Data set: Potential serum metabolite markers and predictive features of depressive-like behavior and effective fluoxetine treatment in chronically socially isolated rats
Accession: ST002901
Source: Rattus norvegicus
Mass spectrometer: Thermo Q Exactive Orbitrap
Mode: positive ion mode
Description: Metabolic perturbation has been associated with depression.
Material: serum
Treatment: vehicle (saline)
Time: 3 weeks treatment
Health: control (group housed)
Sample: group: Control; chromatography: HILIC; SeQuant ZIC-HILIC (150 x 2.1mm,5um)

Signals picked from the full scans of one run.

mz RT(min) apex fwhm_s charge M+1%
166.0859 1.04 1.2e5 20 - -
74.0599 1.09 1.6e6 20 - -
104.1067 1.09 1.3e6 13 - -
83.0630 1.09 5.9e5 17 - -
168.1226 1.09 4.8e5 10 - -
206.1170 1.09 4.5e5 13 - -
240.0600 1.09 3.3e5 10 - -
170.1171 1.09 2.8e5 13 - -
461.3976 1.09 2.5e5 10 - -
222.1483 1.09 2.4e5 10 - -
156.0804 1.09 2.2e5 30 - -
83.0647 1.09 1.5e5 23 - -
239.0655 1.09 1.4e5 14 - -
142.0774 1.15 1.6e6 14 - -
163.0305 1.15 1.5e6 14 - -
208.1327 1.15 1.4e6 10 - -
179.0254 1.15 1.2e6 14 - -
141.0695 1.15 1.0e6 14 1 16
204.0570 1.15 9.1e5 17 - -
128.0618 1.15 6.1e5 14 - -
136.1118 1.15 5.3e5 10 - -
165.0276 1.15 3.9e5 10 - -
181.0225 1.15 3.5e5 10 - -
168.0804 1.15 3.2e5 20 - -
193.0410 1.15 2.6e5 10 - -
187.0303 1.15 1.8e5 24 - -
153.0655 1.15 1.5e5 10 - -
137.0707 1.15 1.4e5 14 - -
108.0805 1.15 8.7e4 20 - -
216.1014 1.21 2.6e5 17 - -
150.0911 1.21 2.3e5 14 - -
386.1353 1.26 1.2e6 24 1 20
236.0832 1.26 1.0e6 10 - -
88.0391 1.26 5.3e5 43 - -
151.0863 1.26 2.4e5 14 - -
111.0551 1.26 2.2e5 14 - -
158.0961 1.26 2.1e5 14 - -
205.0967 1.26 2.1e5 20 - -
130.0609 1.26 8.4e4 17 - -
71.0127 1.26 2.7e4 17 - -
184.0753 1.32 7.7e5 30 - -
253.0995 1.32 5.0e5 17 - -
335.2207 1.32 2.7e5 14 - -
155.0699 1.32 1.6e5 17 - -
228.1588 1.32 1.5e5 17 - -
141.0695 1.38 1.3e6 13 - -
128.0617 1.38 1.0e6 13 - -
165.0275 1.38 6.4e5 10 - -
195.0566 1.38 5.9e5 10 - -
165.1018 1.38 5.3e5 13 - -
268.1532 1.38 5.3e5 13 - -
181.0409 1.38 5.2e5 13 - -
241.0760 1.38 4.5e5 20 - -
170.0721 1.38 4.0e5 13 - -
60.0185 1.38 3.8e5 17 - -
169.0643 1.38 3.2e5 13 - -
242.0648 1.38 3.0e5 20 - -
152.0616 1.38 3.0e5 24 - -
162.0225 1.38 2.9e5 24 - -
242.0620 1.38 2.8e5 17 - -
182.0959 1.38 2.6e5 13 - -
183.0380 1.38 2.0e5 24 - -
197.0536 1.38 1.8e5 24 - -
178.0858 1.38 1.8e5 10 - -
169.0756 1.38 1.7e5 10 - -
149.0148 1.38 1.7e5 24 - -
243.0729 1.38 1.6e5 20 - -
266.1737 1.38 1.5e5 10 - -
139.0305 1.38 1.4e5 30 - -
60.5177 1.38 1.4e5 20 - -
200.1275 1.38 1.0e5 23 - -
146.0722 1.38 1.0e5 20 - -
164.0196 1.38 9.0e4 20 - -
241.0981 1.38 6.7e4 40 - -
155.1175 1.38 6.4e4 33 - -
267.1707 1.38 5.0e4 47 - -
294.2265 1.38 3.3e4 20 - -
212.1488 1.43 9.2e5 20 - -
151.0961 1.43 8.5e5 13 - -
140.1067 1.43 8.3e5 10 - -
239.1386 1.43 7.8e5 10 - -
120.0805 1.43 2.1e5 16 - -
161.0706 1.43 1.8e5 26 - -
239.1482 1.49 1.6e6 16 - -
297.1435 1.49 9.4e5 10 - -
256.1746 1.49 7.7e5 16 - -
116.0704 1.49 7.2e5 72 - -
226.1431 1.49 6.4e5 10 - -
196.0964 1.49 2.9e5 23 - -
214.1068 1.49 1.9e5 19 - -
184.0964 1.49 1.9e5 16 - -
237.1228 1.49 1.2e5 20 - -
284.3304 1.49 1.1e5 95 - -
158.1172 1.49 7.4e4 26 - -
103.9550 1.49 5.8e4 33 - -
212.1276 1.54 7.1e5 13 - -
201.1017 1.54 6.4e5 16 - -
120.0441 1.54 6.1e5 13 - -
140.0702 1.54 5.3e5 13 - -
160.0965 1.54 4.6e5 16 - -
83.0573 1.54 4.6e5 13 - -
344.2267 1.54 4.5e5 10 - -
255.1119 1.54 4.5e5 13 - -
143.0811 1.54 4.4e5 13 - -
152.0702 1.54 4.1e5 13 - -
193.0412 1.54 3.7e5 20 - -
188.0701 1.54 3.6e5 13 - -
151.0750 1.54 3.6e5 10 - -
155.0811 1.54 3.6e5 13 - -
101.0707 1.54 3.4e5 16 - -
136.0754 1.54 3.1e5 13 - -
172.0964 1.54 3.0e5 13 - -
181.0966 1.54 2.8e5 20 - -
211.1071 1.54 2.6e5 13 - -
170.1171 1.54 2.4e5 13 - -
166.0858 1.54 2.4e5 23 - -
198.1121 1.54 2.3e5 13 - -
144.1016 1.54 1.9e5 13 - -
101.0788 1.54 1.8e5 23 - -
142.0859 1.54 1.8e5 16 - -
200.0913 1.54 1.8e5 20 - -
191.0809 1.54 1.7e5 16 - -
156.1016 1.54 1.6e5 13 - -
244.1171 1.54 1.5e5 16 - -
216.1225 1.54 1.5e5 10 - -
182.0807 1.54 1.5e5 16 - -
102.1275 1.54 1.5e5 95 - -
132.0804 1.54 1.3e5 23 - -
230.1381 1.54 1.3e5 13 - -
195.0380 1.54 1.2e5 37 - -
228.1226 1.54 1.1e5 20 - -
154.0859 1.54 1.1e5 20 - -
167.0811 1.54 1.0e5 23 - -
76.0392 1.54 9.9e4 20 - -
222.1123 1.54 9.6e4 20 - -
125.0958 1.54 9.5e4 13 - -
226.1070 1.54 8.9e4 33 - -
256.1535 1.54 7.8e4 13 - -
80.0494 1.54 7.7e4 55 - -
300.1798 1.54 7.2e4 20 - -
190.1070 1.54 7.0e4 26 - -
164.0702 1.59 1.1e6 10 - -
111.0550 1.59 1.1e6 13 - -
130.0648 1.59 7.1e5 10 - -
169.0967 1.59 6.9e5 13 - -
146.0808 1.59 4.1e5 10 - -
61.0398 1.59 4.1e5 62 - -
89.0707 1.59 3.0e5 10 - -
141.0655 1.59 2.9e5 16 - -
245.0912 1.59 2.9e5 19 - -
119.0602 1.59 2.7e5 10 - -
213.1228 1.59 2.5e5 13 - -
225.1228 1.59 2.3e5 13 - -
170.0808 1.59 2.0e5 10 - -
110.0598 1.59 1.8e5 16 - -
144.0652 1.59 1.5e5 10 - -
128.0702 1.59 1.5e5 20 - -
112.0754 1.59 1.3e5 13 - -
148.0753 1.59 1.2e5 10 - -
301.1174 1.59 1.0e5 13 - -
264.0778 1.59 8.0e4 33 - -
133.0757 1.59 7.3e4 33 - -
100.0390 1.59 3.9e4 40 - -
219.1123 1.65 7.3e5 10 - -
388.2530 1.65 6.5e5 13 - -
132.0652 1.65 6.4e5 10 - -
128.1067 1.65 4.0e5 16 - -
160.0753 1.65 3.3e5 10 - -
152.1067 1.65 1.6e5 26 - -
151.0863 1.65 1.5e5 20 - -
489.7961 1.65 3.5e4 19 - -
239.1383 1.70 1.5e6 13 - -
177.1018 1.70 1.0e6 17 - -
195.1124 1.70 4.9e5 13 - -
104.0703 1.70 3.3e5 16 - -
134.0961 1.70 3.1e5 26 - -
139.0499 1.76 1.4e6 10 - -
226.0892 1.76 1.1e6 13 - -
432.2789 1.76 7.4e5 10 - -
104.1068 1.76 7.0e5 26 - -
184.0964 1.76 4.8e5 20 - -
149.1070 1.76 4.5e5 13 - -
171.1123 1.76 1.9e5 29 - -
264.1142 1.76 1.8e5 13 - -
370.3667 1.76 1.8e5 42 - -
366.3353 1.76 1.8e5 46 - -
299.1380 1.76 1.6e5 10 - -
207.1487 1.76 9.4e4 20 - -
266.1118 1.76 5.6e4 17 - -
114.0911 1.82 3.9e5 17 - -
178.0892 1.82 3.8e5 10 - -
269.0946 1.82 2.3e5 13 - -
135.0550 1.82 1.3e5 10 - -
205.1331 1.87 5.7e5 20 - -
255.0642 1.87 3.7e5 13 - -
475.3337 1.92 6.5e5 13 - -
476.3055 1.92 5.3e5 10 - -
130.0649 1.92 5.3e5 26 - -
166.0488 1.92 3.8e5 20 - -
771.2052 1.92 3.5e5 13 - -
243.1009 1.92 3.2e5 10 - -
125.0091 1.92 1.8e5 29 - -
102.0548 1.92 1.4e5 13 - -
224.1110 1.92 1.4e5 39 - -
101.0371 1.92 9.7e4 10 - -
468.1696 1.98 1.2e6 13 - -
84.0572 1.98 6.8e5 65 - -
144.0566 1.98 2.7e5 26 - -
223.9908 1.98 1.7e5 23 - -
142.0648 1.98 1.4e5 26 - -
143.0726 1.98 1.4e5 26 - -
127.0533 1.98 1.2e5 26 - -
207.0411 1.98 1.2e5 32 - -
116.1067 1.98 1.0e5 46 - -
224.0684 2.03 1.5e6 26 - -
207.0468 2.03 1.1e6 26 - -
248.0830 2.03 1.0e6 26 1 19
227.0780 2.03 8.0e5 26 - -
221.1101 2.03 5.8e5 16 - -
125.1070 2.03 5.1e5 10 - -
64.0158 2.03 4.6e5 29 - -
225.0747 2.03 4.4e5 26 - -
166.0343 2.03 3.8e5 29 - -
166.0355 2.03 3.7e5 26 - -
207.0446 2.03 3.7e5 32 - -
143.1176 2.03 3.1e5 19 - -
178.0414 2.03 3.0e5 22 - -
209.0434 2.03 2.8e5 26 - -
142.0230 2.03 2.8e5 26 - -
209.0457 2.03 2.6e5 26 - -
226.1163 2.03 1.9e5 19 - -
149.0146 2.03 1.5e5 29 - -
83.0685 2.03 1.4e5 52 - -
154.0228 2.03 1.2e5 32 - -
83.0518 2.03 9.8e4 49 - -
542.8235 2.03 8.6e4 36 - -
165.0046 2.03 8.0e4 36 - -
125.0075 2.03 8.0e4 32 - -
132.0554 2.03 7.4e4 68 - -
141.0099 2.09 1.2e6 26 1 7
153.0695 2.09 1.2e6 22 1 15
447.1586 2.09 9.3e5 22 1 18
154.0773 2.09 7.6e5 26 - -
168.0804 2.09 6.1e5 26 - -
143.0852 2.09 5.5e5 26 - -
164.0736 2.09 4.0e5 10 - -
172.0879 2.09 3.8e5 29 - -
520.3312 2.09 3.4e5 10 - -
152.0258 2.09 3.2e5 26 - -
342.3354 2.09 2.7e5 26 - -
67.0417 2.09 2.5e5 143 - -
221.1282 2.09 1.9e5 19 - -
137.0144 2.09 1.8e5 29 - -
98.9993 2.09 1.6e5 16 - -
145.0966 2.09 1.2e5 19 - -
89.0377 2.09 1.2e5 26 - -
173.0912 2.09 1.0e5 16 - -
169.0360 2.09 9.5e4 26 - -
106.0649 2.09 9.0e4 19 - -
65.0376 2.09 8.7e4 26 - -
151.0306 2.14 1.7e6 26 1 12
224.0981 2.14 1.1e6 29 1 15
129.0695 2.14 1.0e6 26 - -
140.0259 2.14 9.9e5 26 - -
138.9942 2.14 9.6e5 26 1 9
207.0670 2.14 9.5e5 26 - -
115.0538 2.14 9.0e5 26 - -
224.1014 2.14 8.1e5 22 - -
474.1779 2.14 7.7e5 10 - -
83.0576 2.14 5.8e5 36 - -
118.0649 2.14 5.5e5 26 - -
166.0490 2.14 5.4e5 16 - -
144.0931 2.14 5.0e5 26 - -
116.0615 2.14 4.5e5 26 - -
182.0362 2.14 3.7e5 22 - -
130.0775 2.14 3.6e5 29 - -
170.0808 2.14 3.6e5 16 - -
207.0699 2.14 3.2e5 32 - -
114.0103 2.14 2.4e5 19 - -
224.0492 2.14 2.3e5 26 - -
130.0730 2.14 2.0e5 22 - -
156.0805 2.14 1.7e5 19 - -
138.0096 2.14 1.7e5 22 - -
116.0574 2.14 1.6e5 19 - -
127.0070 2.14 1.5e5 26 - -
171.0800 2.14 1.3e5 19 - -
77.0376 2.14 1.2e5 26 - -
180.0385 2.14 1.1e5 36 - -
75.0219 2.14 1.1e5 19 - -
102.0452 2.14 9.8e4 16 - -
67.0539 2.14 9.6e4 26 - -
166.0529 2.14 9.0e4 26 - -
63.0223 2.14 8.6e4 16 - -
118.1224 2.14 8.4e4 29 - -
171.1038 2.14 8.4e4 22 - -
207.0650 2.19 5.1e5 32 - -
125.0103 2.19 3.8e5 26 - -
167.0385 2.19 1.8e5 26 - -
170.0960 2.19 1.1e5 52 - -
184.0335 2.19 8.6e4 29 - -
163.0257 2.19 8.2e4 26 - -
60.0445 2.24 6.1e5 39 - -
534.1444 2.24 4.7e5 13 - -
224.1254 2.24 2.5e5 29 - -
83.0519 2.24 1.7e5 10 - -
236.0829 2.24 1.6e5 13 - -
179.0529 2.24 1.4e5 32 - -
124.0392 2.24 5.2e4 43 - -
126.0187 2.30 9.7e5 13 - -
141.1020 2.30 1.2e5 13 - -
226.1432 2.30 1.2e5 13 - -
239.1482 2.35 6.5e4 13 - -
139.9877 2.35 1.9e4 20 - -
231.1334 2.41 3.0e5 10 - -
454.2094 2.41 2.0e5 10 - -
198.0758 2.41 1.9e5 33 - -
134.0810 2.41 1.5e5 13 - -
158.0810 2.41 1.3e5 17 - -
439.2768 2.41 1.2e5 13 - -
125.0708 2.41 1.0e5 10 - -
269.1490 2.41 5.9e4 13 - -
309.0993 2.41 5.5e4 10 - -
147.0915 2.41 4.3e4 13 - -
71.0127 2.41 2.8e4 36 - -
217.1180 2.46 3.8e5 17 - -
238.1069 2.46 2.8e5 10 - -
261.1440 2.46 2.7e5 13 1 11
146.0810 2.46 2.1e5 20 - -
440.1938 2.46 2.1e5 13 1 29
351.0159 2.46 1.5e5 13 - -
484.2201 2.46 1.4e5 10 - -
176.0915 2.46 1.2e5 17 - -
223.1440 2.46 7.8e4 13 - -
112.0755 2.46 5.8e4 17 - -
241.1541 2.46 5.0e4 13 - -
168.1017 2.46 3.7e4 17 - -
390.3353 2.46 3.5e4 33 - -
89.0425 2.46 2.3e4 20 - -
368.1245 2.46 1.9e4 17 - -
116.0704 2.52 8.3e5 36 1 5
110.0599 2.52 6.8e5 13 - -
281.1490 2.52 2.7e5 13 - -
167.0734 2.52 2.3e5 13 - -
418.1253 2.52 9.8e4 13 - -
202.1071 2.52 8.0e4 27 - -
169.0969 2.52 5.2e4 13 - -
236.0584 2.52 5.1e4 27 - -
141.1132 2.52 4.2e4 30 - -
144.1017 2.52 3.5e4 36 - -
175.1075 2.52 3.1e4 13 - -
369.3510 2.52 2.7e4 27 - -
876.5566 2.52 2.6e4 27 - -
136.1119 2.52 2.3e4 20 - -
83.0446 2.52 1.9e4 23 - -
307.0740 2.57 3.2e5 13 - -
264.1436 2.57 1.3e5 27 - -
608.3843 2.57 1.1e5 13 - -
162.0758 2.57 1.0e5 13 - -
161.0919 2.57 9.7e4 10 - -
388.1324 2.57 9.2e4 30 - -
245.1128 2.57 7.7e4 10 - -
126.0661 2.57 4.3e4 17 - -
138.0912 2.57 3.9e4 30 - -
887.5610 2.57 2.7e4 20 - -
127.0865 2.57 2.2e4 17 - -
88.0391 2.63 4.3e5 78 - -
331.9861 2.63 4.3e5 13 - -
329.9884 2.63 3.4e5 13 - -
267.0969 2.63 2.3e5 13 - -
626.4615 2.63 1.3e5 17 - -
168.0766 2.63 1.1e5 13 - -
120.0807 2.63 7.7e4 17 - -
145.9853 2.63 6.8e4 33 - -
250.1279 2.63 6.2e4 20 - -
183.0762 2.63 5.2e4 13 - -
252.0530 2.63 3.8e4 17 - -
515.3139 2.63 3.7e4 27 - -
217.0969 2.63 3.6e4 30 - -
304.1570 2.63 2.3e4 17 - -
109.0714 2.63 2.3e4 27 - -
83.0758 2.63 2.2e4 23 - -
373.1338 2.69 8.1e5 13 - -
132.0476 2.69 4.5e5 13 - -
108.0476 2.69 3.2e5 13 - -
90.0371 2.69 2.9e5 13 - -
375.1304 2.69 2.7e5 13 - -
210.1484 2.69 1.4e5 17 - -
430.3753 2.69 8.5e4 30 - -
398.0993 2.69 5.1e4 13 - -
102.0549 2.69 3.5e4 23 - -
278.1226 2.69 2.9e4 13 - -
131.0895 2.69 2.2e4 30 - -
147.0762 2.74 1.6e6 13 - -
129.0656 2.74 7.7e5 13 - -
598.4303 2.74 4.7e5 16 1 35
127.0388 2.74 3.4e5 13 - -
172.0399 2.74 1.9e5 13 - -
405.3716 2.74 1.7e5 13 - -
384.1195 2.74 1.3e5 13 - -
195.0567 2.74 9.8e4 16 - -
